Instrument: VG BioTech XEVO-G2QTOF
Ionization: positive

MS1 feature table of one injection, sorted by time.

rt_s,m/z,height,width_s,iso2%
200,225.077,1.2e3,2,-
201,344.146,4.8e2,2,-
201,694.220,1.4e3,2,-
201,208.070,5.6e2,3,-
201,209.155,4.8e2,2,-
201,198.122,5.2e2,3,-
201,415.135,1.2e3,2,15
201,291.175,9.0e2,1,-
201,261.086,7.9e2,2,-
201,198.120,5.0e2,1,-
201,422.240,1.3e3,3,-
201,347.123,8.1e2,3,-
202,209.118,6.8e2,3,-
202,171.138,9.9e2,2,-
202,227.127,9.1e2,3,-
202,137.060,9.3e2,2,-
202,127.113,5.3e2,1,-
202,578.255,4.9e2,2,-
202,178.087,4.3e2,2,-
202,660.178,4.3e2,2,-
202,263.104,5.4e2,1,-
202,449.038,8.4e2,1,-
203,171.140,7.4e2,2,-
203,175.149,9.1e2,3,-
203,261.089,7.0e2,2,-
203,137.064,4.7e2,1,-
203,422.235,7.8e2,1,-
203,354.096,7.9e2,1,-
203,329.107,6.9e2,1,-
203,400.164,9.7e2,1,-
203,308.096,8.2e2,6,-
203,394.065,4.4e2,1,-
203,394.061,7.5e2,3,-
204,559.611,5.8e2,2,-
204,251.140,4.7e2,1,-
204,449.043,1.4e3,2,-
204,303.103,8.0e2,2,-
204,709.209,5.0e2,1,-
204,400.161,1.4e3,3,-
204,329.106,1.1e3,2,-
204,157.050,8.5e2,2,-
204,129.054,5.1e2,2,-
204,492.154,1.0e3,2,-
204,175.061,7.5e2,2,-
204,139.039,6.1e2,3,-
204,399.155,4.5e2,2,-
204,761.092,4.4e2,2,-
204,479.249,4.8e2,1,-
204,760.102,7.8e2,1,-
205,449.040,1.3e3,3,-
205,145.029,6.8e2,3,-
205,760.093,6.6e2,1,-
205,470.232,5.7e2,1,-
205,559.111,9.1e2,2,-
205,180.037,7.9e2,2,-
205,762.109,8.0e2,3,-
205,263.105,4.9e2,1,-
205,369.114,5.6e2,1,-
205,478.152,5.1e2,2,-
205,339.111,4.6e2,2,-
206,470.227,4.4e2,1,-
206,227.163,7.7e2,1,-
206,110.020,5.6e2,2,-
206,462.139,5.6e2,2,-
206,385.621,5.0e2,0,-
206,225.075,4.7e2,1,-
206,329.110,4.3e2,1,-
206,492.143,4.2e2,1,-
206,208.070,8.2e2,1,-
206,385.119,1.1e3,2,-
206,369.120,8.5e2,3,-
206,179.070,4.6e2,2,-
206,354.097,4.8e2,0,-
206,251.140,4.5e2,1,-
206,181.085,4.4e2,3,-
207,506.204,5.0e2,1,-
207,165.090,4.5e2,1,-
207,227.165,6.5e2,1,-
207,426.162,5.4e2,1,-
207,480.154,4.3e2,1,-
207,611.165,4.5e2,1,-
207,119.107,4.7e2,1,-
207,295.100,7.1e2,1,-
208,421.135,6.4e2,1,-
208,480.147,9.1e2,1,-
208,140.107,7.8e2,3,-
208,210.156,4.6e2,2,-
208,190.130,1.4e3,3,-
208,242.166,1.0e3,2,-
208,123.117,7.6e2,3,-
208,611.160,6.6e2,2,-
208,165.092,5.0e2,1,-
208,145.101,7.3e2,3,-
208,217.161,6.4e2,2,-
208,409.183,5.4e2,1,-
208,199.148,8.5e2,3,-
208,519.246,8.0e2,2,-
208,427.160,7.3e2,2,-
208,433.268,5.0e2,1,-
208,822.294,5.0e2,2,-
208,611.171,5.0e2,1,-
208,404.225,4.2e2,3,-
208,607.262,7.5e2,1,-
208,151.075,7.0e2,3,-
208,171.117,6.4e2,3,-
208,191.137,5.0e2,1,-
208,740.332,4.5e2,1,-
208,151.148,1.3e3,3,-
208,355.106,6.0e2,1,-
208,147.078,4.7e2,3,-
208,227.164,7.6e2,1,-
208,436.099,5.9e2,1,-
208,593.332,5.9e2,2,-
209,259.081,7.2e2,3,-
209,211.133,7.1e2,4,-
209,826.320,6.6e2,1,-
209,165.090,6.1e2,2,-
209,85.065,5.5e2,3,-
209,107.085,5.2e2,4,-
209,430.238,1.4e3,1,-
209,388.142,1.1e3,2,-
209,217.157,7.2e2,2,-
209,826.310,5.7e2,1,-
209,251.151,5.5e2,1,-
209,549.248,5.3e2,1,-
209,451.159,1.3e3,1,-
209,191.143,7.4e2,4,-
209,140.108,6.3e2,1,-
209,606.258,5.0e2,2,-
209,422.153,4.8e2,1,-
209,137.096,7.5e2,3,-
209,121.101,6.8e2,3,-
209,130.050,5.4e2,3,-
209,145.049,8.6e2,3,-
209,150.100,8.5e2,3,-
209,325.071,6.4e2,3,-
209,127.039,6.0e2,2,-
209,441.118,4.8e2,1,-
209,409.186,4.5e2,1,-
209,428.250,1.3e3,3,-
209,369.196,1.2e3,2,-
209,251.147,7.8e2,1,-
209,605.258,5.9e2,1,-
209,427.173,4.3e2,2,-
209,430.222,6.6e2,1,-
209,499.192,6.4e2,1,-
209,164.115,6.0e2,3,-
209,440.115,5.5e2,3,-
209,426.161,1.4e3,3,-
209,427.153,6.9e2,2,-
209,405.171,5.7e2,1,-
209,607.251,5.0e2,1,-
209,85.029,4.5e2,3,-
209,223.060,4.4e2,1,-
210,437.108,5.1e2,2,-
210,355.100,4.7e2,2,-
210,611.169,4.3e2,1,-
210,499.201,9.3e2,1,-
210,163.060,7.6e2,3,-
210,441.123,5.7e2,1,-
210,499.184,4.3e2,2,-
210,251.143,6.3e2,1,-
210,595.169,1.0e3,3,-
210,668.247,7.5e2,0,-
210,369.187,5.8e2,1,-
210,499.193,1.1e3,1,-
210,405.174,5.2e2,1,-
211,422.109,9.2e2,2,-
211,339.108,1.2e3,3,-
211,177.056,5.7e2,1,-
211,237.187,5.6e2,1,-
211,415.137,6.2e2,2,-
211,670.244,4.6e2,1,-
211,233.085,8.7e2,3,-
212,459.711,8.9e2,1,-
212,216.123,1.2e3,4,-
212,595.161,4.7e2,1,-
213,459.705,7.1e2,1,-
213,198.120,6.4e2,3,-
213,181.085,8.9e2,3,-
213,175.148,1.2e3,3,-
213,295.103,4.3e2,1,-
214,173.133,5.4e2,2,-
214,360.179,4.8e2,1,-
214,627.175,4.3e2,2,-
214,160.134,6.0e2,2,-
214,355.105,5.3e2,4,-
214,241.164,4.9e2,1,-
214,164.043,6.0e2,2,-
214,337.092,1.3e3,3,-
214,295.104,7.5e2,1,-
214,330.134,8.4e2,1,-
214,689.326,4.8e2,1,-
215,636.249,8.0e2,2,-
215,164.040,4.4e2,2,-
215,620.254,6.7e2,2,-
215,646.204,5.0e2,1,-
215,485.105,6.7e2,3,-
215,130.966,5.3e2,9,-
215,355.103,4.6e2,1,-
